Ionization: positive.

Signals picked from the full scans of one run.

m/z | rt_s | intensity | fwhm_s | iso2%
158.965 | 8 | 8.7e1 | 4 | -
146.167 | 41 | 5.8e1 | 5 | -
110.000 | 43 | 8.1e2 | 3 | -
223.988 | 43 | 5.1e2 | 4 | -
182.963 | 43 | 4.5e2 | 4 | -
640.882 | 43 | 4.5e2 | 4 | -
638.883 | 43 | 3.4e2 | 4 | -
112.006 | 43 | 3.2e2 | 5 | -
639.885 | 43 | 3.0e2 | 4 | -
213.917 | 43 | 2.7e2 | 4 | -
642.879 | 43 | 2.6e2 | 3 | -
382.929 | 43 | 2.6e2 | 4 | -
671.834 | 43 | 2.5e2 | 3 | -
669.839 | 43 | 2.4e2 | 4 | -
254.943 | 43 | 2.4e2 | 4 | -
670.840 | 43 | 1.9e2 | 3 | -
114.989 | 43 | 1.9e2 | 4 | -
184.961 | 43 | 1.8e2 | 3 | -
383.931 | 43 | 1.7e2 | 4 | -
128.021 | 43 | 1.6e2 | 5 | -
183.965 | 43 | 1.4e2 | 4 | -
231.926 | 43 | 1.3e2 | 4 | -
299.902 | 43 | 1.2e2 | 4 | -
201.975 | 43 | 1.2e2 | 4 | -
410.922 | 43 | 1.1e2 | 4 | -
673.827 | 43 | 1.1e2 | 3 | -
526.903 | 43 | 1.0e2 | 3 | -
412.921 | 43 | 8.0e1 | 4 | -
525.905 | 43 | 7.1e1 | 4 | -
528.887 | 43 | 6.9e1 | 3 | -
555.857 | 43 | 6.9e1 | 4 | -
450.901 | 43 | 6.5e1 | 4 | -
100.026 | 43 | 5.7e1 | 4 | -
200.973 | 43 | 3.9e2 | 4 | -
641.879 | 43 | 3.1e2 | 4 | -
140.962 | 43 | 2.8e2 | 6 | -
413.881 | 43 | 2.3e2 | 4 | -
225.987 | 43 | 2.0e2 | 4 | 11
268.949 | 43 | 1.8e2 | 4 | -
414.884 | 43 | 1.3e2 | 4 | -
415.879 | 43 | 1.2e2 | 4 | -
644.853 | 43 | 1.1e2 | 3 | -
613.876 | 43 | 9.1e1 | 3 | -
255.943 | 43 | 9.0e1 | 4 | -
524.903 | 43 | 8.4e1 | 3 | -
700.799 | 43 | 8.1e1 | 3 | -
702.794 | 43 | 7.4e1 | 3 | 42
411.925 | 43 | 7.0e1 | 3 | -
610.888 | 43 | 6.9e1 | 4 | -
496.909 | 43 | 6.1e1 | 3 | -
614.879 | 43 | 6.1e1 | 3 | -
256.947 | 43 | 5.9e1 | 3 | -
111.009 | 44 | 3.3e2 | 4 | -
384.931 | 44 | 1.8e2 | 4 | -
643.862 | 44 | 1.4e2 | 3 | -
151.037 | 44 | 1.3e2 | 4 | -
112.969 | 44 | 1.0e2 | 4 | -
214.919 | 44 | 8.8e1 | 3 | -
441.879 | 44 | 7.2e1 | 3 | -
612.890 | 44 | 7.0e1 | 4 | -
215.917 | 44 | 6.2e1 | 4 | -
296.949 | 44 | 6.1e1 | 4 | -
300.904 | 44 | 5.8e1 | 5 | -
556.863 | 44 | 5.7e1 | 4 | -
270.949 | 44 | 1.1e2 | 3 | -
674.816 | 44 | 6.2e1 | 4 | -
478.836 | 46 | 1.2e2 | 2 | -
274.874 | 47 | 1.1e3 | 4 | 26
426.822 | 47 | 2.8e2 | 3 | -
494.809 | 47 | 2.5e2 | 3 | -
258.901 | 47 | 1.9e2 | 3 | -
410.849 | 47 | 1.5e2 | 3 | -
512.782 | 47 | 1.3e2 | 3 | -
496.807 | 47 | 8.0e1 | 3 | -
190.913 | 47 | 3.9e2 | 3 | -
600.701 | 47 | 2.4e2 | 2 | -
754.636 | 47 | 1.0e2 | 3 | -
290.847 | 48 | 2.4e3 | 3 | -
206.885 | 48 | 1.5e3 | 4 | -
122.924 | 48 | 1.2e3 | 4 | -
292.848 | 48 | 7.9e2 | 2 | -
208.887 | 48 | 4.6e2 | 3 | -
442.796 | 48 | 3.4e2 | 3 | -
526.756 | 48 | 3.2e2 | 3 | -
364.794 | 48 | 2.4e2 | 2 | -
124.924 | 48 | 2.4e2 | 3 | -
458.771 | 48 | 2.0e2 | 3 | -
542.731 | 48 | 1.9e2 | 2 | -
358.837 | 48 | 1.8e2 | 3 | -
584.726 | 48 | 1.7e2 | 2 | -
528.755 | 48 | 1.6e2 | 3 | -
768.622 | 48 | 1.5e2 | 2 | -
448.752 | 48 | 1.3e2 | 2 | -
444.796 | 48 | 1.1e2 | 3 | -
192.913 | 48 | 6.4e1 | 2 | -
294.845 | 48 | 1.0e2 | 3 | -
934.559 | 48 | 8.0e1 | 2 | -
1174.452 | 48 | 7.5e1 | 2 | -
207.893 | 48 | 7.0e1 | 3 | -
112.897 | 49 | 5.0e2 | 2 | -
208.973 | 49 | 8.5e2 | 2 | -
175.121 | 49 | 3.2e2 | 2 | -
171.018 | 50 | 2.1e2 | 2 | -
185.034 | 50 | 8.9e2 | 2 | -
105.111 | 50 | 8.9e1 | 3 | -
184.076 | 50 | 6.5e1 | 3 | -
174.894 | 51 | 1.1e2 | 5 | -
130.047 | 51 | 5.5e2 | 4 | -
147.076 | 51 | 4.9e2 | 4 | -
102.055 | 51 | 1.4e2 | 4 | -
258.113 | 51 | 7.3e1 | 3 | -
305.136 | 51 | 6.8e1 | 4 | -
131.053 | 51 | 6.8e1 | 4 | -
148.058 | 52 | 5.5e2 | 4 | -
104.071 | 52 | 1.4e2 | 2 | -
215.019 | 52 | 8.3e1 | 4 | -
149.067 | 52 | 6.7e1 | 3 | -
169.060 | 53 | 6.5e1 | 3 | -
203.053 | 53 | 2.5e2 | 4 | -
219.028 | 53 | 2.2e2 | 4 | -
455.115 | 54 | 5.6e2 | 3 | -
197.010 | 54 | 7.0e1 | 2 | -
138.054 | 54 | 3.1e2 | 3 | -
293.062 | 55 | 7.3e2 | 3 | -
161.094 | 55 | 1.4e2 | 5 | -
427.093 | 55 | 9.8e1 | 2 | -
264.020 | 55 | 5.8e1 | 6 | -
276.119 | 56 | 4.7e2 | 3 | -
490.179 | 56 | 3.2e2 | 6 | -
652.233 | 56 | 7.9e1 | 3 | -
543.129 | 56 | 1.2e3 | 3 | 14
325.112 | 56 | 8.2e2 | 2 | -
343.123 | 56 | 4.2e2 | 2 | -
527.157 | 56 | 4.0e2 | 3 | -
348.070 | 56 | 3.7e2 | 2 | -
705.184 | 56 | 3.4e2 | 2 | -
127.039 | 56 | 3.4e2 | 3 | -
335.065 | 56 | 3.2e2 | 3 | -
505.177 | 56 | 2.5e2 | 2 | -
145.050 | 56 | 2.3e2 | 2 | -
489.192 | 56 | 1.9e2 | 5 | -
685.242 | 56 | 1.9e2 | 2 | -
523.188 | 56 | 1.6e2 | 2 | -
123.055 | 56 | 1.6e2 | 2 | -
868.263 | 56 | 6.8e1 | 2 | -
885.243 | 56 | 6.1e1 | 3 | -
707.220 | 57 | 4.0e2 | 5 | 15
163.060 | 57 | 1.1e2 | 4 | -
1750.044 | 57 | 7.4e1 | 2 | -
1391.448 | 57 | 6.1e1 | 3 | -
219.101 | 57 | 5.9e1 | 3 | -
133.061 | 57 | 5.8e1 | 8 | -
883.245 | 57 | 5.7e1 | 3 | -
1570.996 | 57 | 5.7e1 | 3 | -
381.066 | 57 | 3.5e3 | 9 | -
365.099 | 57 | 1.9e3 | 8 | -
382.077 | 57 | 1.1e3 | 7 | -
383.078 | 57 | 8.8e2 | 8 | -
1065.316 | 57 | 2.4e2 | 4 | 24
476.163 | 57 | 1.7e2 | 5 | -
1407.428 | 57 | 1.4e2 | 3 | -
738.151 | 57 | 1.4e2 | 4 | -
1049.333 | 57 | 1.3e2 | 3 | -
696.221 | 57 | 1.0e2 | 3 | -
712.195 | 57 | 9.8e1 | 3 | -
475.175 | 57 | 8.5e1 | 4 | -
576.096 | 57 | 7.9e1 | 5 | -
462.181 | 57 | 7.3e1 | 4 | -
134.046 | 57 | 7.3e1 | 11 | -
514.129 | 57 | 6.5e1 | 5 | -
558.086 | 57 | 6.5e1 | 5 | -
174.077 | 57 | 6.4e1 | 3 | -
1570.493 | 57 | 6.3e1 | 3 | -
448.170 | 57 | 5.7e1 | 5 | -
867.779 | 57 | 5.6e1 | 3 | -
723.196 | 58 | 5.4e2 | 4 | 17
366.109 | 58 | 3.7e2 | 9 | -
396.036 | 58 | 7.1e1 | 9 | -
525.664 | 58 | 6.3e1 | 3 | -
541.137 | 58 | 6.3e1 | 3 | -
643.173 | 58 | 5.9e1 | 4 | -
263.017 | 58 | 2.8e2 | 15 | -
460.202 | 58 | 2.4e2 | 3 | -
797.133 | 58 | 8.9e1 | 5 | -
781.151 | 58 | 6.6e1 | 6 | -
776.116 | 58 | 6.4e1 | 3 | -
247.043 | 59 | 1.9e2 | 19 | -
118.086 | 59 | 1.6e2 | 3 | -
859.120 | 59 | 1.2e2 | 6 | -
805.172 | 59 | 5.9e1 | 3 | -
157.014 | 59 | 5.6e1 | 11 | -
843.155 | 60 | 9.8e1 | 6 | -
501.030 | 60 | 9.0e1 | 6 | -
367.107 | 61 | 6.0e1 | 4 | -
275.993 | 63 | 6.0e1 | 9 | -
242.990 | 65 | 9.0e1 | 3 | -
227.019 | 66 | 6.3e1 | 9 | -
242.992 | 68 | 1.1e2 | 7 | -
277.970 | 68 | 9.6e1 | 3 | -
157.012 | 69 | 6.7e1 | 3 | -
263.020 | 71 | 1.1e2 | 7 | -
276.122 | 72 | 6.6e1 | 6 | -
276.118 | 73 | 7.6e1 | 6 | -
152.057 | 78 | 9.0e1 | 5 | -
118.087 | 79 | 1.3e2 | 4 | -
484.118 | 79 | 2.1e2 | 4 | -
261.060 | 79 | 9.1e1 | 3 | -
348.070 | 80 | 4.5e2 | 2 | -
277.031 | 80 | 9.3e1 | 3 | -
146.094 | 80 | 7.0e1 | 2 | -
161.094 | 80 | 6.9e1 | 3 | -
133.034 | 86 | 8.8e1 | 6 | -
150.059 | 87 | 1.4e2 | 7 | -
227.017 | 92 | 1.7e2 | 7 | -
169.015 | 92 | 1.5e2 | 6 | -
242.992 | 92 | 1.3e2 | 8 | -
449.973 | 92 | 7.4e1 | 6 | -
113.024 | 93 | 5.7e1 | 6 | -
393.985 | 94 | 2.4e2 | 7 | -
129.019 | 94 | 1.7e2 | 7 | -
139.004 | 94 | 1.5e2 | 8 | -
111.009 | 94 | 5.6e1 | 7 | -
437.976 | 95 | 2.0e2 | 7 | -
438.981 | 95 | 1.4e2 | 7 | -
440.986 | 95 | 7.1e1 | 5 | -
215.017 | 95 | 1.2e2 | 8 | -
337.091 | 105 | 9.6e1 | 7 | -
165.055 | 109 | 3.0e2 | 4 | -
123.044 | 109 | 3.0e2 | 5 | -
322.084 | 109 | 3.7e2 | 4 | -
643.174 | 109 | 2.7e2 | 3 | 14
130.051 | 109 | 9.0e1 | 17 | -
323.085 | 109 | 7.8e1 | 3 | -
514.132 | 109 | 7.1e1 | 4 | -
330.064 | 110 | 6.2e1 | 2 | -
322.586 | 110 | 8.8e1 | 5 | -
332.135 | 111 | 2.1e2 | 3 | -
113.035 | 111 | 2.0e2 | 4 | -
542.064 | 112 | 7.8e1 | 4 | 16
182.080 | 114 | 5.0e2 | 5 | -
613.157 | 114 | 2.9e2 | 3 | -
136.076 | 114 | 2.0e2 | 4 | -
484.117 | 114 | 9.9e1 | 4 | -
308.083 | 114 | 8.8e1 | 4 | -
147.045 | 114 | 8.0e1 | 4 | -
259.044 | 114 | 7.8e1 | 5 | -
666.071 | 114 | 6.1e1 | 3 | -
165.054 | 114 | 3.7e2 | 4 | -
307.079 | 114 | 3.3e2 | 3 | -
407.999 | 114 | 1.6e2 | 3 | -
289.975 | 114 | 1.4e2 | 2 | -
101.023 | 115 | 1.5e2 | 5 | -
346.055 | 115 | 6.0e1 | 5 | -
348.070 | 118 | 3.3e2 | 3 | -
132.101 | 119 | 2.8e2 | 4 | -
269.108 | 120 | 6.4e2 | 3 | -
136.060 | 120 | 5.6e2 | 3 | -
132.100 | 124 | 4.8e2 | 3 | -
284.102 | 124 | 1.1e2 | 2 | -
152.058 | 124 | 1.7e2 | 3 | -
158.962 | 126 | 6.7e1 | 5 | -
346.115 | 128 | 1.1e2 | 3 | -
229.157 | 131 | 1.1e2 | 4 | -
568.138 | 133 | 8.0e1 | 2 | -
160.077 | 137 | 1.3e2 | 3 | -
538.130 | 140 | 1.0e2 | 4 | -
141.962 | 141 | 5.8e1 | 17 | -
305.122 | 146 | 1.5e2 | 3 | -
247.131 | 149 | 6.6e1 | 2 | -
113.968 | 150 | 5.7e1 | 10 | -
120.078 | 154 | 5.3e2 | 2 | -
167.091 | 154 | 1.2e2 | 3 | -
121.084 | 154 | 9.4e1 | 3 | -
137.061 | 157 | 6.1e1 | 2 | -
368.101 | 158 | 6.9e1 | 3 | -
384.117 | 160 | 1.9e2 | 2 | -
217.108 | 160 | 8.8e1 | 2 | -
370.001 | 161 | 6.4e1 | 4 | -
281.150 | 162 | 5.6e1 | 3 | -
220.117 | 163 | 6.7e2 | 3 | -
221.124 | 163 | 8.9e1 | 3 | -
219.136 | 165 | 1.3e2 | 3 | -
447.148 | 166 | 8.5e1 | 3 | -
259.046 | 167 | 1.0e2 | 3 | -
130.968 | 168 | 6.7e1 | 124 | -
113.965 | 170 | 5.8e1 | 62 | -
259.043 | 172 | 1.4e2 | 3 | -
219.051 | 173 | 1.2e2 | 5 | -
203.140 | 173 | 8.2e1 | 4 | -
233.153 | 173 | 6.5e1 | 3 | -
158.963 | 176 | 1.1e2 | 72 | -
474.173 | 177 | 4.6e2 | 3 | -
319.138 | 177 | 2.0e2 | 3 | -
298.099 | 184 | 1.1e2 | 4 | -
501.123 | 185 | 1.2e2 | 4 | -
235.145 | 187 | 1.7e2 | 3 | -
229.154 | 187 | 7.5e1 | 8 | -
448.194 | 190 | 4.8e2 | 3 | -
700.151 | 190 | 6.2e1 | 3 | -
188.068 | 193 | 6.5e2 | 3 | -
205.097 | 193 | 2.6e2 | 3 | -
189.074 | 193 | 1.2e2 | 3 | -
307.168 | 195 | 6.6e1 | 3 | -
411.089 | 195 | 5.6e1 | 2 | -
561.241 | 197 | 1.7e2 | 3 | -
231.173 | 202 | 1.4e2 | 3 | -
113.965 | 202 | 7.1e1 | 56 | -
147.046 | 207 | 7.5e1 | 4 | -
347.133 | 214 | 1.2e2 | 3 | -
581.145 | 217 | 3.3e3 | 5 | 10
563.142 | 217 | 9.3e1 | 3 | -
693.081 | 217 | 7.2e1 | 4 | -
581.148 | 218 | 3.6e3 | 3 | 9
603.134 | 218 | 1.0e2 | 4 | -
580.144 | 218 | 1.0e2 | 3 | -
613.128 | 218 | 6.1e1 | 4 | -
438.191 | 219 | 8.3e1 | 3 | -
436.179 | 219 | 5.7e1 | 8 | -
177.055 | 220 | 1.6e2 | 5 | -
401.161 | 223 | 6.6e1 | 3 | -
581.151 | 224 | 4.0e2 | 3 | -
408.184 | 227 | 6.9e1 | 4 | -
595.160 | 228 | 9.9e1 | 4 | -
634.059 | 229 | 9.0e1 | 2 | -
1183.275 | 229 | 7.9e1 | 6 | 35
635.066 | 229 | 7.1e1 | 3 | -
607.599 | 229 | 7.0e1 | 6 | -
582.153 | 229 | 2.7e3 | 6 | 7
580.142 | 229 | 1.9e2 | 7 | -
603.133 | 229 | 1.9e2 | 6 | -
1161.295 | 229 | 1.4e2 | 3 | 18
613.140 | 229 | 1.3e2 | 7 | 9
1214.210 | 229 | 1.1e2 | 5 | 47
1741.421 | 229 | 8.1e1 | 4 | -
609.111 | 229 | 5.8e1 | 3 | -
579.131 | 230 | 1.1e2 | 5 | -
579.139 | 230 | 7.9e1 | 7 | -
406.165 | 231 | 5.7e1 | 10 | -
563.137 | 233 | 1.5e2 | 4 | -
245.190 | 233 | 1.1e2 | 3 | -
634.067 | 233 | 6.7e1 | 5 | -
422.160 | 234 | 7.4e1 | 3 | -
565.150 | 234 | 4.2e3 | 3 | 11
547.146 | 234 | 1.5e2 | 3 | -
587.137 | 234 | 1.2e2 | 4 | -
587.143 | 235 | 1.2e2 | 4 | -
209.156 | 236 | 5.8e1 | 3 | -
611.159 | 237 | 3.7e3 | 3 | 9
664.071 | 237 | 1.2e2 | 4 | -
449.109 | 237 | 1.2e2 | 3 | -
633.145 | 237 | 8.8e1 | 3 | -
610.156 | 237 | 8.4e1 | 3 | -
643.152 | 237 | 7.3e1 | 4 | -
665.088 | 237 | 6.2e1 | 4 | -
727.214 | 239 | 1.1e2 | 3 | -
565.155 | 240 | 6.6e2 | 3 | -
337.058 | 243 | 8.4e1 | 5 | -
547.146 | 245 | 3.6e2 | 4 | 9
587.139 | 245 | 2.5e2 | 6 | 10
1182.223 | 245 | 1.6e2 | 3 | 44
1693.452 | 245 | 1.3e2 | 3 | -
619.077 | 245 | 7.0e1 | 4 | -
591.608 | 245 | 6.4e1 | 3 | -
566.158 | 245 | 3.7e3 | 5 | 7
1129.311 | 245 | 1.7e2 | 3 | -
1151.286 | 245 | 1.1e2 | 4 | 44
1747.375 | 245 | 6.4e1 | 3 | -
1152.284 | 246 | 6.7e1 | 4 | -
727.209 | 246 | 1.1e2 | 3 | -
956.129 | 247 | 1.3e2 | 3 | 42
339.061 | 247 | 1.9e3 | 2 | -
340.074 | 247 | 5.7e2 | 3 | -
730.048 | 247 | 1.2e2 | 3 | -
341.082 | 247 | 1.1e2 | 4 | -
434.018 | 247 | 9.2e1 | 2 | -
611.164 | 247 | 7.8e1 | 4 | -
437.991 | 248 | 1.1e2 | 4 | -
449.106 | 249 | 1.0e3 | 3 | -
1182.215 | 251 | 9.0e1 | 3 | -
1152.285 | 251 | 6.3e1 | 3 | -
619.074 | 251 | 6.2e1 | 3 | -
547.145 | 251 | 2.7e2 | 4 | -
618.067 | 251 | 7.6e1 | 3 | -
303.143 | 251 | 7.0e1 | 4 | -
664.077 | 252 | 6.0e1 | 4 | -
237.189 | 256 | 5.9e1 | 3 | -
236.180 | 257 | 4.5e2 | 2 | -
595.161 | 258 | 5.0e3 | 4 | -
596.171 | 258 | 1.8e3 | 3 | 6
1243.256 | 258 | 6.6e1 | 3 | -
433.112 | 259 | 1.9e2 | 4 | -
617.150 | 259 | 1.6e2 | 3 | -
648.077 | 259 | 1.6e2 | 3 | -
649.089 | 259 | 1.3e2 | 3 | -
579.173 | 262 | 3.1e2 | 3 | -
779.180 | 264 | 1.0e2 | 3 | -
395.099 | 264 | 8.5e1 | 3 | -
179.071 | 264 | 8.4e1 | 2 | -
757.199 | 265 | 4.4e3 | 3 | 13
625.175 | 266 | 3.9e3 | 4 | 10
